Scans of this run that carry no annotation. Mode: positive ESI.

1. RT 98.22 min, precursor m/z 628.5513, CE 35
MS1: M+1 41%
moz: [327.380, 355.382, 375.339, 383.374, 411.197, 507.510, 523.555, 611.231]
int: [4, 75, 2, 37, 4, 1, 100, 4]

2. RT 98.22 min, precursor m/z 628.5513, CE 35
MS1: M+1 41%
moz: [210.897, 327.332, 328.348, 355.307, 356.393, 369.731, 383.387, 384.314, 412.130, 415.692, 456.930, 508.480, 509.864, 523.541, 524.536, 569.147, 597.496, 610.793, 611.667]
int: [3, 10, 3, 86, 60, 2, 50, 41, 4, 1, 1, 1, 1, 67, 100, 2, 3, 2, 2]

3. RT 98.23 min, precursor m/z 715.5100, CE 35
moz: [573.506, 574.478, 611.347]
int: [100, 46, 3]

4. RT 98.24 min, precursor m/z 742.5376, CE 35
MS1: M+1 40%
moz: [601.638, 602.566]
int: [48, 100]

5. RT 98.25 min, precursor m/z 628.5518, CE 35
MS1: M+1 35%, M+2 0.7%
moz: [327.213, 355.309, 383.389, 411.502, 523.561, 611.269]
int: [4, 93, 62, 3, 100, 3]

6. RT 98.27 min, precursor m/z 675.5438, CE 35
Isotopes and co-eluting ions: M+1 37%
moz: [213.068, 372.208, 418.284, 458.429, 486.204, 492.492, 535.484, 543.659, 559.238, 565.915, 587.551, 588.539, 598.465, 599.287, 629.075, 657.511, 658.482]
int: [4, 7, 5, 4, 5, 11, 39, 2, 4, 6, 4, 3, 6, 3, 10, 100, 97]

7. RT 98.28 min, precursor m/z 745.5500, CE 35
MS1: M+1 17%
moz: [273.171, 414.410, 429.829, 441.398, 462.148, 467.453, 517.247, 527.330, 551.903, 601.749, 602.547, 603.522, 604.689, 657.418, 726.888, 727.489]
int: [1, 2, 1, 2, 1, 2, 1, 5, 2, 6, 23, 32, 100, 2, 4, 1]

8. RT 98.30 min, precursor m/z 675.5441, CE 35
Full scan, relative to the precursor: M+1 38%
moz: [329.263, 337.099, 390.816, 419.679, 436.796, 474.410, 534.471, 535.468, 543.215, 586.410, 587.852, 598.545, 599.373, 622.905, 657.449, 658.497]
int: [1, 4, 1, 2, 3, 1, 2, 3, 2, 2, 2, 6, 3, 2, 100, 23]

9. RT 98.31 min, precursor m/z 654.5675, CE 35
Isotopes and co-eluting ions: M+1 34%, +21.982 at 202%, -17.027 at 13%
moz: [355.363, 381.439, 383.460, 409.417, 411.429, 521.606, 549.539, 636.918, 637.637]
int: [95, 18, 22, 51, 1, 3, 100, 6, 15]

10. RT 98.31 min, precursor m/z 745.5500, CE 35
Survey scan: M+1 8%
moz: [247.297, 311.218, 335.392, 438.270, 487.521, 517.416, 523.608, 571.398, 573.940, 591.887, 601.619, 602.446, 603.381, 604.621, 629.645, 657.914, 685.639, 727.584, 728.390]
int: [1, 1, 3, 2, 2, 1, 1, 1, 4, 2, 6, 28, 27, 100, 4, 3, 4, 4, 1]

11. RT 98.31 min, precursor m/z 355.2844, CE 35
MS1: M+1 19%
moz: [109.005, 111.105, 123.013, 126.898, 137.129, 151.167, 193.132, 211.130, 235.881, 267.129, 285.164, 309.341, 311.275, 314.130, 319.194, 337.348, 338.116]
int: [12, 2, 12, 2, 2, 3, 15, 100, 1, 7, 3, 2, 2, 2, 2, 21, 4]

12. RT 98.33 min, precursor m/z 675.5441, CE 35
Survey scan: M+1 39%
moz: [234.115, 378.975, 383.361, 431.488, 440.077, 445.103, 485.965, 492.256, 535.914, 536.744, 587.954, 599.643, 609.140, 629.816, 631.287, 649.429, 658.511, 659.547]
int: [6, 6, 6, 17, 3, 14, 5, 5, 22, 20, 15, 6, 13, 3, 6, 21, 77, 100]

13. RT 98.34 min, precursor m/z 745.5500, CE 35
moz: [357.064, 382.014, 443.776, 461.731, 473.170, 481.435, 488.360, 489.451, 511.462, 545.599, 573.689, 601.576, 602.585, 603.677, 604.637, 613.746, 617.466, 629.916, 647.666, 648.639, 658.958, 727.561, 728.356]
int: [4, 1, 4, 2, 1, 2, 1, 6, 1, 4, 1, 8, 33, 36, 100, 2, 1, 2, 1, 1, 1, 8, 1]

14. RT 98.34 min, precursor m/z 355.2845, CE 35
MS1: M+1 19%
moz: [108.947, 110.995, 112.887, 122.987, 136.939, 139.161, 182.888, 193.098, 210.986, 225.245, 239.023, 267.153, 284.918, 295.121, 297.288, 309.174, 311.262, 312.360, 313.686, 319.142, 337.393]
int: [11, 7, 2, 15, 12, 2, 3, 10, 100, 1, 4, 5, 2, 2, 1, 4, 2, 2, 5, 3, 14]

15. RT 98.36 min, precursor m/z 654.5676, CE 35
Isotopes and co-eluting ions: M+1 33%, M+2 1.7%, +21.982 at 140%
moz: [353.333, 355.297, 356.413, 381.378, 382.216, 383.298, 384.389, 409.361, 410.435, 412.668, 521.430, 522.327, 549.499, 550.604, 636.801, 637.525, 638.444]
int: [2, 68, 49, 9, 7, 11, 12, 27, 37, 1, 1, 2, 35, 100, 5, 9, 22]

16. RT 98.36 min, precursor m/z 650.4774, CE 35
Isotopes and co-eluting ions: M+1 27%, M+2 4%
moz: [184.088, 185.921, 305.069, 315.134, 353.303, 373.422, 379.377, 408.136, 422.908, 449.316, 454.739, 487.257, 504.971, 509.564, 547.643, 576.390, 590.554, 597.163, 603.744, 615.219, 619.669, 632.652, 633.450]
int: [92, 11, 10, 3, 8, 19, 5, 3, 3, 2, 6, 3, 2, 100, 14, 8, 14, 5, 7, 3, 6, 88, 19]

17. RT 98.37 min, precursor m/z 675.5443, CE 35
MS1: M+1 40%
moz: [242.128, 322.822, 374.170, 393.653, 429.519, 431.288, 434.429, 449.471, 473.400, 505.526, 510.602, 536.499, 545.302, 561.780, 562.768, 573.613, 589.403, 600.548, 617.427, 631.518, 632.576, 633.466, 657.594, 658.499, 659.636]
int: [4, 2, 4, 8, 4, 7, 6, 5, 3, 3, 2, 27, 4, 8, 3, 2, 8, 20, 2, 5, 5, 9, 2, 4, 100]

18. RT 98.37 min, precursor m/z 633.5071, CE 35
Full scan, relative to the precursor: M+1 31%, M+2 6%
moz: [279.297, 327.233, 349.201, 355.282, 377.281, 378.171, 405.351, 411.664, 503.398, 522.882, 523.544, 524.598, 529.645, 545.431, 551.466, 583.151, 584.208, 613.371]
int: [2, 8, 2, 15, 54, 3, 14, 5, 2, 12, 44, 6, 5, 100, 3, 2, 9, 13]

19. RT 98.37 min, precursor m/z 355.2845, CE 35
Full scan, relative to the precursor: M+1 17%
moz: [109.032, 123.096, 136.944, 151.039, 167.962, 193.166, 198.906, 211.090, 241.165, 277.318, 295.214, 309.382, 314.301, 331.653, 337.327, 339.196]
int: [8, 17, 20, 2, 4, 30, 4, 100, 5, 3, 2, 3, 7, 8, 31, 8]

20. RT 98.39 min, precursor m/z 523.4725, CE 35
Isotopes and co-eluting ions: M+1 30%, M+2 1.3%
moz: [164.858, 184.199, 193.058, 211.084, 221.157, 223.119, 239.064, 261.317, 267.170, 277.087, 281.067, 296.926, 298.723, 313.181, 392.282, 417.426, 419.051, 422.364, 423.397, 453.216, 467.845, 505.852, 506.494]
int: [4, 3, 8, 100, 11, 3, 74, 2, 1, 11, 5, 2, 3, 3, 4, 3, 2, 8, 3, 3, 4, 6, 3]

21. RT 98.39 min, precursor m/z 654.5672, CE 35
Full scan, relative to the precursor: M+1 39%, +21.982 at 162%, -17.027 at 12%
moz: [289.146, 330.206, 355.321, 356.401, 383.307, 384.316, 390.434, 409.446, 410.381, 411.730, 437.429, 455.651, 521.613, 522.600, 524.239, 549.635, 550.525, 583.555, 614.609, 620.595, 637.453, 638.509]
int: [2, 1, 71, 71, 15, 15, 1, 38, 40, 1, 1, 2, 2, 7, 3, 29, 100, 2, 2, 2, 6, 17]

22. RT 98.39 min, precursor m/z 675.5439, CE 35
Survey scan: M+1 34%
moz: [199.098, 306.667, 323.373, 331.253, 360.345, 421.257, 425.197, 434.501, 455.263, 503.317, 535.582, 536.552, 545.525, 562.527, 588.554, 589.711, 600.295, 601.702, 603.409, 641.067, 657.356, 658.432, 659.068, 659.735]
int: [4, 6, 9, 3, 3, 7, 4, 4, 4, 8, 11, 36, 6, 7, 10, 3, 8, 4, 3, 5, 2, 100, 8, 45]

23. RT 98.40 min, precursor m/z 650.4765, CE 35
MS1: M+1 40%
moz: [184.042, 264.315, 266.907, 314.269, 350.228, 355.821, 364.452, 380.718, 394.187, 401.336, 440.442, 467.047, 468.560, 485.345, 488.352, 493.525, 506.273, 508.819, 509.573, 517.581, 519.485, 545.491, 546.535, 562.347, 566.042, 570.559, 578.294, 589.829, 590.817, 601.070, 614.300, 632.353, 633.374]
int: [100, 2, 1, 2, 2, 2, 5, 1, 1, 1, 6, 2, 2, 1, 1, 1, 2, 8, 38, 4, 3, 5, 4, 8, 3, 1, 2, 2, 2, 3, 2, 41, 15]

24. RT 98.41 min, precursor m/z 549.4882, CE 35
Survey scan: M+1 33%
moz: [163.052, 165.027, 173.114, 177.126, 193.063, 195.025, 211.006, 239.093, 242.984, 247.092, 249.184, 255.143, 265.293, 267.138, 281.096, 283.149, 283.995, 285.238, 293.215, 295.290, 299.301, 313.369, 321.256, 336.819, 345.091, 377.318, 411.169, 462.454, 473.369, 479.375, 487.791, 489.409, 514.199, 521.698, 530.424, 531.483]
int: [10, 3, 10, 8, 3, 6, 53, 4, 9, 35, 4, 9, 100, 8, 9, 4, 3, 67, 11, 11, 8, 20, 10, 6, 4, 5, 7, 10, 5, 3, 3, 7, 5, 8, 14, 32]

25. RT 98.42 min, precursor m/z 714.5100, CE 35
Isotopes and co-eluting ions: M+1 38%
moz: [573.463]
int: [100]

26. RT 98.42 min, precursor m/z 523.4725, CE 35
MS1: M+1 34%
moz: [175.120, 177.036, 182.955, 184.135, 210.973, 213.225, 221.241, 233.128, 239.125, 247.108, 267.223, 269.242, 272.073, 282.946, 309.137, 330.960, 418.887, 421.433, 435.533, 448.433, 463.344, 479.490, 480.266, 487.268, 504.188, 505.199, 505.801, 506.540, 515.132]
int: [5, 6, 16, 2, 100, 3, 6, 2, 93, 2, 2, 2, 4, 2, 4, 6, 3, 1, 3, 9, 7, 5, 7, 9, 2, 8, 22, 2, 3]

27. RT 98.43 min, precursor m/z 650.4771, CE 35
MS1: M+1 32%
moz: [184.094, 236.008, 422.332, 449.477, 492.256, 509.435, 545.437, 633.296]
int: [100, 6, 16, 12, 12, 7, 13, 10]

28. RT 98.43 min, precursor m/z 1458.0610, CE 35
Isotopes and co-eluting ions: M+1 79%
moz: [714.491, 715.116, 1020.806, 1076.162, 1078.208]
int: [48, 17, 49, 23, 100]

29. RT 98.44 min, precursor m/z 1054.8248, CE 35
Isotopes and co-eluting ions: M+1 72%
moz: [509.652, 600.492, 601.541, 719.288, 736.524, 737.306, 808.644, 889.306, 913.848, 926.074, 967.524, 997.101, 1009.873, 1037.753]
int: [1, 2, 100, 3, 3, 2, 1, 1, 5, 1, 2, 1, 1, 2]

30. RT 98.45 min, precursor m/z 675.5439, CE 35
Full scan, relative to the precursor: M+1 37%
moz: [336.144, 337.397, 339.406, 353.433, 492.815, 534.435, 545.652, 564.579, 586.633, 587.536, 598.530, 619.202, 656.292, 657.526, 658.189]
int: [2, 5, 3, 3, 3, 4, 1, 2, 2, 1, 12, 1, 2, 100, 3]

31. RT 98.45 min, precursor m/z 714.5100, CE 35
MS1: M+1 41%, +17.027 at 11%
moz: [573.518]
int: [100]

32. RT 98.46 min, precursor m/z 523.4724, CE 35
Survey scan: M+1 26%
moz: [151.131, 165.094, 171.156, 182.841, 184.154, 185.180, 193.227, 211.141, 221.082, 229.187, 239.139, 245.164, 256.936, 267.317, 285.349, 321.105, 341.215, 400.325, 409.115, 419.031, 439.529, 466.288, 479.278, 485.091, 505.431]
int: [3, 6, 8, 10, 6, 2, 3, 100, 6, 3, 51, 8, 6, 9, 3, 3, 2, 3, 4, 2, 2, 3, 4, 10, 32]

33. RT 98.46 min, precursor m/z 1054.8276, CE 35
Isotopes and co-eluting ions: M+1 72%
moz: [453.391, 527.272, 599.529, 600.601, 601.606, 635.266, 737.544, 844.469]
int: [6, 3, 11, 5, 100, 10, 7, 10]

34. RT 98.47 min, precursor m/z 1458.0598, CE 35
moz: [575.533, 576.465, 599.633, 600.697, 601.561, 716.391, 742.375, 864.931, 952.120, 1316.531, 1373.562, 1440.788]
int: [28, 1, 4, 8, 26, 56, 100, 1, 3, 11, 4, 1]

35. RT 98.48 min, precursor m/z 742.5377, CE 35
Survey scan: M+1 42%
moz: [600.500, 601.521]
int: [9, 100]

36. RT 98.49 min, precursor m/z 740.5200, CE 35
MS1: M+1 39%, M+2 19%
moz: [599.611]
int: [100]

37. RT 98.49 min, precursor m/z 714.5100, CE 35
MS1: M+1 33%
moz: [573.550]
int: [100]

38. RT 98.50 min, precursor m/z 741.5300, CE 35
moz: [337.270, 339.417, 582.267, 599.510, 600.570]
int: [1, 1, 1, 25, 100]

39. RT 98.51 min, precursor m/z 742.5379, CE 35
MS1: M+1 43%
moz: [600.570, 601.531]
int: [7, 100]

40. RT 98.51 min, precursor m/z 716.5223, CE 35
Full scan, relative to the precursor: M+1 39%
moz: [575.471]
int: [100]

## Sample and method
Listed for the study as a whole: food metagenome, blank sample
Acquired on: LTQ-FT (Thermo Fisher Scientific)
Run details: organism: food metagenome; food: Cheeses (processed)
Study: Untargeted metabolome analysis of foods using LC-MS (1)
